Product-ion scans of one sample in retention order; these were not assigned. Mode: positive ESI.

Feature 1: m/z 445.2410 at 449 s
[443.343] 100
[445.241] 44
[389.177] 21
[315.102] 14
[179.071] 14
[259.039] 12
[333.114] 9
[343.171] 4
[390.180] 4
[177.032] 3
[371.165] 3

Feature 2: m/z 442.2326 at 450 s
[389.178] 100
[315.103] 71
[179.071] 66
[259.039] 60
[333.113] 46
[180.992] 39
[343.171] 20
[177.032] 16
[287.108] 16
[371.168] 15
[162.982] 10
[152.998] 10
[277.050] 10
[199.003] 9
[390.180] 8
[231.044] 7
[345.186] 7
[197.081] 6
[316.105] 6
[289.122] 5
[159.021] 5
[237.056] 4

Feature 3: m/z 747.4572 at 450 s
[445.241] 100
[446.244] 28
[133.089] 19
[177.116] 11
[89.062] 9
[389.177] 7
[183.214] 5
[447.246] 4
[729.549] 4

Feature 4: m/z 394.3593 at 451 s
[133.088] 100
[89.061] 88
[195.126] 57
[85.104] 30
[177.115] 26
[71.088] 21
[151.099] 16
[377.334] 13
[155.011] 12
[147.040] 11
[293.072] 9
[107.071] 9
[249.042] 9
[277.099] 9
[391.762] 8
[149.062] 8
[267.035] 8
[127.150] 7
[229.062] 7

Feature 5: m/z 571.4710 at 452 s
[133.088] 100
[89.062] 55
[177.115] 51
[371.236] 25
[553.440] 19
[183.214] 15
[163.078] 15
[85.103] 13
[337.108] 10
[221.143] 10
[554.446] 7
[127.150] 6
[178.118] 6
[315.295] 6
[113.134] 6
[362.240] 6
[71.089] 5
[271.267] 5
[134.091] 5
[105.036] 5
[184.216] 5
[372.238] 5

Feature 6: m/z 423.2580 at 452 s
[180.993] 100
[152.997] 50
[162.982] 36
[199.003] 15
[134.986] 12
[136.078] 7
[181.996] 4
[89.062] 4
[165.057] 4
[133.088] 4
[237.056] 4

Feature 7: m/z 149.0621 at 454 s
[105.037] 100
[95.050] 30
[77.042] 20
[149.062] 13
[106.037] 4

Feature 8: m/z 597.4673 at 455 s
[595.261] 100
[375.146] 26
[133.088] 15
[89.062] 14
[473.221] 13
[177.115] 7
[376.151] 5
[261.112] 4

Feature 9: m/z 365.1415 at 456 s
[365.141] 100
[105.035] 10
[243.102] 5
[177.008] 5
[81.072] 5
[131.002] 4
[159.002] 4
[317.209] 4
[363.294] 4

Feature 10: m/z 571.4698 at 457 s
[133.088] 100
[89.062] 51
[177.115] 45
[371.232] 21
[163.077] 21
[553.441] 16
[183.213] 15
[337.108] 11
[85.103] 11
[221.143] 7
[554.446] 7
[261.111] 6
[134.091] 6
[113.134] 5
[271.265] 5
[327.205] 5
[105.035] 5
[372.238] 5
[283.180] 4
[365.140] 4
[178.117] 4
[413.387] 4

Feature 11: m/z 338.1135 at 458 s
[338.112] 100
[95.087] 53
[81.073] 27
[277.097] 17
[263.241] 16
[109.104] 15
[77.042] 15

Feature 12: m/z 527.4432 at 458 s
[133.087] 100
[525.360] 74
[89.062] 71
[525.860] 38
[177.115] 34
[327.207] 30
[341.310] 20
[183.214] 10
[509.417] 10
[337.212] 10
[85.102] 8
[283.181] 7
[271.267] 7
[221.141] 6
[328.210] 6
[90.066] 5
[113.135] 5
[354.180] 5
[141.166] 5
[342.314] 4
[127.149] 4
[178.117] 4

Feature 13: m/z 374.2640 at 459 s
[337.209] 100
[149.015] 28
[338.215] 25
[131.004] 24
[319.200] 22
[167.026] 18
[355.221] 15
[206.128] 11
[89.063] 9
[133.089] 9
[149.061] 9
[95.086] 9
[81.072] 8
[109.103] 7
[263.240] 7
[93.072] 6
[121.104] 6
[320.201] 5
[123.119] 5
[195.128] 4
[197.123] 4
[71.089] 4

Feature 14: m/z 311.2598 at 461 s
[149.062] 100
[105.035] 34
[311.259] 13
[303.190] 5
[237.184] 3

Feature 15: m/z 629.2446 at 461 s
[629.245] 100
[261.113] 23
[409.131] 22
[507.205] 8
[410.136] 5
[317.184] 4
[335.193] 3
[133.088] 3
[262.115] 3
[177.114] 2
[508.209] 2
[89.061] 2
[325.203] 2
[163.078] 2
[164.083] 1
[287.096] 1
[627.438] 1
[189.017] 1
[411.141] 1
[337.102] 1
[428.364] 1
[627.374] 1

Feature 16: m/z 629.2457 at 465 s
[629.246] 100
[409.131] 29
[261.113] 26
[507.205] 12
[410.135] 7
[262.116] 4
[508.209] 4
[133.088] 3
[287.093] 3
[189.018] 2
[335.192] 2
[163.079] 2
[317.180] 2
[385.167] 1
[164.080] 1
[325.205] 1
[105.033] 1
[89.062] 1
[149.061] 1
[243.104] 1

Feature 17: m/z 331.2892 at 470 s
[95.087] 100
[149.061] 68
[109.104] 52
[313.277] 49
[85.102] 41
[81.072] 38
[239.239] 37
[123.118] 20
[83.087] 20
[257.253] 19
[71.089] 19
[105.035] 16
[150.066] 11
[137.134] 10
[221.231] 9
[165.168] 8
[240.241] 8
[96.091] 6
[275.263] 6
[67.055] 6
[99.118] 6
[97.102] 5

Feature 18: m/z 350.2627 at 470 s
[331.220] 100
[112.030] 74
[149.014] 68
[223.052] 54
[131.003] 43
[313.208] 42
[167.024] 35
[121.035] 18
[332.223] 17
[313.277] 15
[95.087] 12
[295.198] 11
[231.146] 9
[93.022] 9
[239.241] 8
[314.211] 7
[99.022] 6
[257.251] 6
[85.103] 5
[81.073] 5
[224.056] 5
[112.993] 5

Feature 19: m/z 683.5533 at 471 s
[353.271] 100
[350.263] 31
[354.274] 21
[231.146] 16
[350.765] 13
[112.030] 5
[351.266] 4

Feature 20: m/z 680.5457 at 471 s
[353.271] 100
[350.263] 48
[231.146] 23
[350.764] 21
[354.274] 15
[112.030] 6
[351.266] 5
[223.051] 4

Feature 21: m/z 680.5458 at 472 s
[353.271] 100
[350.263] 47
[231.146] 23
[350.764] 21
[354.274] 15
[112.030] 7
[351.266] 5
[223.051] 4

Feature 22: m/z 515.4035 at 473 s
[112.030] 100
[231.146] 92
[350.263] 72
[223.051] 57
[331.220] 38
[350.764] 30
[121.035] 27
[387.247] 26
[515.400] 22
[149.013] 18
[313.208] 14
[405.257] 11
[131.003] 10
[332.224] 8
[167.024] 8
[351.266] 5
[224.058] 5
[388.249] 4
[232.150] 4
[406.258] 4
[313.276] 4
[95.085] 3

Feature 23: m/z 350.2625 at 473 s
[331.220] 100
[112.030] 66
[149.014] 65
[223.052] 60
[131.003] 51
[313.208] 48
[167.025] 39
[332.221] 20
[121.035] 18
[93.021] 16
[295.198] 15
[109.102] 11
[313.277] 9
[231.147] 8
[314.214] 8
[85.104] 7
[99.023] 7
[81.072] 6
[95.087] 5
[96.090] 4
[257.253] 4
[239.241] 4

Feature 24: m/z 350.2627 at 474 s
[331.220] 100
[112.030] 87
[149.014] 79
[223.051] 59
[167.025] 47
[131.003] 45
[313.208] 36
[121.035] 22
[295.199] 18
[332.221] 18
[93.023] 14
[99.021] 12
[95.088] 9
[313.275] 8
[231.147] 8
[314.215] 6
[112.995] 6
[105.035] 6
[85.101] 5
[100.991] 4
[109.102] 4
[333.212] 4

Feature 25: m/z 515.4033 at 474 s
[231.146] 100
[112.030] 77
[350.262] 66
[223.051] 57
[515.399] 50
[331.220] 34
[350.765] 34
[121.035] 27
[387.247] 22
[149.013] 21
[313.209] 16
[351.266] 11
[405.259] 11
[131.004] 8
[513.358] 8
[332.225] 7
[388.251] 7
[239.241] 6
[167.026] 6
[232.146] 6
[105.034] 5
[349.231] 5

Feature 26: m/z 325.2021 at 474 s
[325.202] 100
[186.224] 69
[137.002] 15
[323.143] 12
[187.228] 12
[323.170] 10
[109.103] 10

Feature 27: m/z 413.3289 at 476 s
[413.330] 100
[331.219] 15
[313.210] 6
[410.486] 3
[332.217] 2
[67.055] 2

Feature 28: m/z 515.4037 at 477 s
[350.261] 100
[231.146] 57
[331.220] 55
[350.764] 47
[387.247] 36
[223.051] 35
[313.209] 24
[112.030] 23
[149.014] 16
[405.257] 15
[240.151] 14
[351.266] 13
[332.222] 12
[131.003] 12
[167.024] 11
[388.251] 9
[313.277] 8
[295.198] 7
[121.034] 7
[85.103] 5
[349.229] 5
[314.212] 5

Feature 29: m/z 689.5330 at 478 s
[313.278] 100
[403.218] 74
[239.239] 62
[355.277] 38
[405.219] 31
[354.272] 27
[356.198] 27
[477.257] 27
[385.208] 26
[347.191] 24
[314.281] 24
[479.255] 22
[353.269] 21
[359.250] 21
[356.277] 20
[350.262] 17
[363.272] 16
[404.224] 15
[109.103] 15
[95.088] 14
[407.214] 14
[459.247] 14

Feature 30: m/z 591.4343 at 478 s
[411.367] 100
[412.371] 32
[589.436] 13
[413.374] 5
[429.379] 4

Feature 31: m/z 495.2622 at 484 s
[495.263] 100
[493.334] 41
[439.199] 28
[440.204] 8
[383.136] 6
[441.209] 6
[140.070] 4
[188.070] 4
[384.141] 3
[159.094] 2
[493.267] 2

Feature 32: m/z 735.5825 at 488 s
[379.286] 100
[376.278] 28
[380.289] 24
[376.781] 14
[381.291] 4
[184.074] 3

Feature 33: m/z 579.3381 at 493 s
[262.998] 100
[180.992] 47
[235.003] 36
[244.988] 22
[319.062] 16
[219.008] 9
[237.055] 9
[216.991] 9
[199.002] 8
[264.000] 8
[162.981] 7
[449.199] 7
[152.997] 7
[375.126] 6
[393.136] 5
[291.067] 4
[293.118] 4
[281.008] 4
[191.013] 3

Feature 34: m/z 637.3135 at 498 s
[581.250] 100
[393.091] 40
[637.315] 39
[525.185] 34
[582.253] 34
[337.028] 31
[526.190] 10
[147.118] 8
[583.255] 7
[394.093] 6
[469.123] 6
[239.050] 5
[295.112] 4
[338.029] 3

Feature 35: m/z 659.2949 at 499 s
[659.296] 100
[345.214] 15
[337.105] 10
[363.226] 8
[657.456] 6
[351.230] 5
[583.245] 4
[657.342] 3
[582.247] 3

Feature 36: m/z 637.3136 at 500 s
[581.249] 100
[637.315] 40
[582.250] 37
[525.188] 32
[393.091] 30
[337.028] 23
[325.203] 15
[337.112] 14
[526.187] 11
[394.094] 9
[469.121] 7
[239.050] 7
[147.116] 5
[583.260] 5
[635.484] 5
[635.402] 4
[295.111] 3
[326.206] 3
[283.270] 3
[525.129] 3

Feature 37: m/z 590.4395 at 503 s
[587.418] 100
[588.426] 42
[117.092] 41
[87.047] 23
[175.133] 19
[157.124] 15
[180.991] 13
[108.085] 12
[99.081] 12
[331.215] 12
[233.177] 10
[115.075] 9
[209.060] 9
[313.210] 8
[397.222] 7
[177.130] 7
[411.372] 6
[379.216] 6
[159.140] 5
[162.979] 5
[199.001] 5
[227.099] 5

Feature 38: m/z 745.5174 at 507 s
[745.517] 100
[309.282] 3
[310.285] 3
[311.286] 2
[133.087] 2
[337.111] 2
[184.076] 1

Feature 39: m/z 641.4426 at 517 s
[641.442] 100
[325.201] 5
[505.342] 4
[447.294] 4
[303.145] 3
[175.136] 3
[117.093] 3
[563.381] 3
[331.218] 2
[639.386] 2
[389.255] 2
[506.342] 2
[337.106] 2
[157.103] 1
[186.128] 1
[338.106] 1
[621.434] 1
[638.421] 1
[487.329] 1
[233.179] 1
[639.437] 1
[305.153] 1

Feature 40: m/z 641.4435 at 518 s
[641.443] 100
[337.107] 6
[447.295] 4
[325.200] 4
[117.091] 4
[639.450] 3
[505.336] 3
[157.104] 3
[563.378] 3
[313.200] 2
[175.136] 2
[389.255] 2
[621.418] 2
[638.438] 2
[117.075] 2
[186.123] 2
[331.208] 1
[303.140] 1

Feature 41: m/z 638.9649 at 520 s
[325.201] 100
[505.337] 64
[337.109] 59
[157.105] 45
[186.123] 43
[175.134] 41
[331.214] 40
[313.200] 38
[621.432] 35
[637.363] 33
[303.145] 31
[283.269] 31
[115.077] 30
[563.374] 30
[635.441] 29

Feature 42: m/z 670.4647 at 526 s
[670.464] 100
[447.301] 4
[365.140] 4
[389.247] 3
[186.126] 3
[175.136] 3
[117.093] 3
[325.206] 2
[371.245] 2
[621.427] 2
[667.512] 2
[563.392] 2
[291.222] 2
[668.458] 2

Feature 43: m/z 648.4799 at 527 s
[337.108] 100
[175.135] 24
[338.111] 19
[117.091] 18
[87.047] 15
[108.086] 13
[115.075] 12
[137.110] 8
[99.081] 8
[157.122] 7
[233.179] 4
[291.219] 4
[101.102] 4
[645.511] 4

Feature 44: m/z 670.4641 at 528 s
[670.464] 100
[175.134] 6
[447.296] 5
[389.255] 5
[117.092] 4
[563.384] 3
[505.346] 2
[564.386] 2
[621.427] 2
[371.245] 2
[365.141] 2
[291.218] 1
[157.115] 1
[313.196] 1
[331.213] 1
[622.439] 1
[264.264] 1
[366.142] 1
[331.193] 1
[448.303] 1
[186.128] 1

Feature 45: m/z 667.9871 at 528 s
[117.093] 100
[175.134] 76
[389.253] 61
[264.274] 53
[313.198] 49
[186.126] 47
[621.424] 44
[447.298] 38
[233.177] 37
[505.336] 36
[331.217] 34
[365.143] 25
[445.291] 24
[563.384] 23
[650.659] 22
[448.303] 22
[166.130] 21
[564.405] 18
[115.078] 17
[631.175] 16
[665.456] 15

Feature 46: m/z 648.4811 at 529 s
[337.108] 100
[117.093] 44
[175.134] 27
[338.113] 24
[87.046] 22
[108.087] 20
[99.081] 19
[233.177] 17
[115.076] 12
[278.993] 12
[157.124] 10
[79.067] 6
[137.108] 6
[118.099] 6
[166.128] 5
[291.214] 5
[337.062] 5
[59.052] 5
[646.385] 5

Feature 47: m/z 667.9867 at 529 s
[117.091] 100
[389.252] 88
[447.295] 84
[233.177] 78
[505.339] 77
[175.134] 66
[621.426] 52
[157.106] 46
[331.212] 46
[186.123] 45
[313.198] 45
[563.391] 42
[81.034] 34
[390.249] 30
[429.285] 28
[282.277] 27
[564.376] 25
[108.084] 23
[371.241] 22
[115.077] 20

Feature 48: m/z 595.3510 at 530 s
[595.351] 100
[593.336] 20
[539.289] 16
[540.295] 4
[537.278] 4
[465.229] 3
[437.225] 2

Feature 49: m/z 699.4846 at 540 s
[699.484] 100
[184.075] 31
[117.093] 7
[447.297] 5
[505.336] 5
[175.134] 4
[563.376] 4
[621.423] 3
[389.251] 3
[157.102] 3
[186.126] 2
[371.243] 2
[622.427] 2
[215.156] 2
[311.293] 2
[506.339] 2
[157.125] 1
[291.222] 1
[697.496] 1
[331.211] 1
[81.032] 1
[211.023] 1

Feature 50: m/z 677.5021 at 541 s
[365.138] 100
[337.109] 47
[366.143] 24
[87.046] 23
[115.076] 21
[117.093] 21
[108.087] 19
[175.133] 19
[157.124] 16
[233.175] 16
[99.082] 16
[338.110] 11
[137.108] 9
[166.130] 9
[118.095] 6
[79.067] 6
[291.215] 5
[349.256] 4
[337.059] 4
[309.230] 4

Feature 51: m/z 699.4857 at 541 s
[699.485] 100
[184.074] 13
[505.339] 5
[117.093] 4
[447.294] 3
[389.253] 2
[186.126] 2
[175.134] 2
[563.383] 2
[157.105] 2
[233.178] 2
[621.421] 2
[331.210] 2
[679.472] 1
[564.382] 1
[506.343] 1
[447.249] 1
[311.005] 1
[314.203] 1
[313.201] 1
[371.239] 1

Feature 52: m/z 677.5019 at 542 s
[365.139] 100
[337.106] 53
[117.091] 30
[175.133] 30
[157.124] 23
[108.087] 19
[87.046] 19
[366.142] 18
[233.177] 16
[99.082] 14
[115.076] 12
[338.111] 8
[137.109] 5
[101.097] 4
[166.128] 4
[675.460] 4
[309.227] 4
[79.070] 4
[118.094] 3
[159.141] 3

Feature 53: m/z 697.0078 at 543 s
[563.384] 100
[117.091] 99
[447.294] 76
[389.252] 71
[505.340] 66
[186.127] 56
[175.135] 54
[313.204] 49
[157.108] 43
[233.175] 40
[115.075] 38
[679.469] 37
[621.432] 36
[87.046] 36
[694.466] 32
[693.455] 29
[390.250] 29
[99.083] 28
[331.214] 28
[695.478] 27
[506.348] 27
[81.034] 25

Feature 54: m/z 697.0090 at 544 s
[117.091] 100
[447.299] 94
[175.133] 76
[621.425] 65
[389.254] 63
[115.075] 58
[505.335] 55
[563.378] 46
[157.103] 42
[313.207] 42
[331.209] 42
[186.122] 40
[233.176] 38
[679.475] 37
[157.121] 27
[677.453] 25
[99.079] 23
[255.154] 19
[693.461] 16

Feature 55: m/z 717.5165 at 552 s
[184.074] 100
[117.092] 65
[447.298] 55
[175.134] 54
[389.254] 51
[563.380] 45
[505.338] 37
[621.423] 33
[679.467] 29
[157.124] 27
[233.177] 26
[99.082] 21
[564.377] 17
[282.281] 17
[331.211] 17
[313.200] 15
[622.424] 14
[390.255] 13
[186.127] 12
[680.475] 12
[108.087] 11
[448.305] 11

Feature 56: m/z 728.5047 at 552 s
[728.507] 100
[184.074] 6
[389.256] 5
[447.296] 4
[563.381] 4
[505.339] 4
[117.091] 3
[621.422] 3
[175.133] 3
[725.488] 3
[725.840] 2
[186.125] 2
[724.978] 2
[679.468] 2
[448.300] 2
[233.176] 2
[331.212] 2
[99.083] 2
[313.199] 1
[506.338] 1
[390.256] 1
[726.169] 1

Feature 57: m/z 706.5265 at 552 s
[184.074] 100
[365.138] 30
[117.092] 14
[175.133] 10
[157.123] 9
[108.087] 8
[99.081] 8
[366.142] 8
[703.468] 7
[185.078] 7
[651.334] 6
[702.961] 6
[115.076] 5
[233.175] 4
[87.044] 3
[137.107] 3
[337.110] 3
[295.010] 3

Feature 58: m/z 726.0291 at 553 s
[723.403] 100
[175.133] 83
[724.475] 68
[447.296] 63
[563.384] 57
[505.340] 56
[724.408] 55
[117.092] 53
[621.426] 45
[389.251] 41
[679.466] 38
[157.122] 38
[233.174] 30
[99.081] 29
[157.107] 29
[667.335] 28
[184.074] 25
[186.125] 25
[215.146] 23
[621.328] 23
[291.223] 19
[371.246] 19

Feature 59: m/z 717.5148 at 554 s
[184.075] 100
[447.296] 99
[175.134] 84
[117.092] 78
[505.341] 74
[389.253] 70
[563.381] 63
[621.426] 51
[157.124] 42
[233.178] 42
[679.464] 38
[157.104] 30
[448.298] 28
[115.076] 28
[313.201] 27
[622.432] 22
[564.384] 20
[371.243] 19
[99.081] 19
[186.125] 17
[390.259] 17
[331.213] 16

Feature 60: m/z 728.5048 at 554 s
[728.505] 100
[389.253] 6
[447.297] 5
[184.075] 5
[117.091] 4
[505.337] 4
[157.105] 4
[621.420] 4
[563.381] 3
[679.464] 3
[186.126] 3
[175.132] 3
[331.210] 2
[233.176] 2
[564.388] 1
[313.201] 1
[725.842] 1
[337.109] 1
[680.472] 1
[725.489] 1
[506.343] 1
[371.244] 1

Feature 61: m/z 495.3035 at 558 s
[495.304] 100
[306.136] 1

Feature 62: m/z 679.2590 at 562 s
[365.138] 100
[337.107] 51
[366.141] 23
[338.109] 10
[184.075] 8
[367.143] 4

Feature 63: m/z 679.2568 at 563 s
[365.139] 100
[337.106] 43
[366.141] 22
[338.109] 13
[184.073] 7
[367.147] 3
[677.466] 3

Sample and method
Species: Homo sapiens
Acquired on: maXis
Study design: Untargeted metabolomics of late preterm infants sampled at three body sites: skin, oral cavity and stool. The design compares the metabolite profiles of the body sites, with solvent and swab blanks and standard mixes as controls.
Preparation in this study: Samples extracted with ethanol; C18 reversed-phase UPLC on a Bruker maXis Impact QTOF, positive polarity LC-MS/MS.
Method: C18 RP-UPLC maXis Impact positive mode
Clinical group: healthy late preterm infant
Material: feces
MassIVE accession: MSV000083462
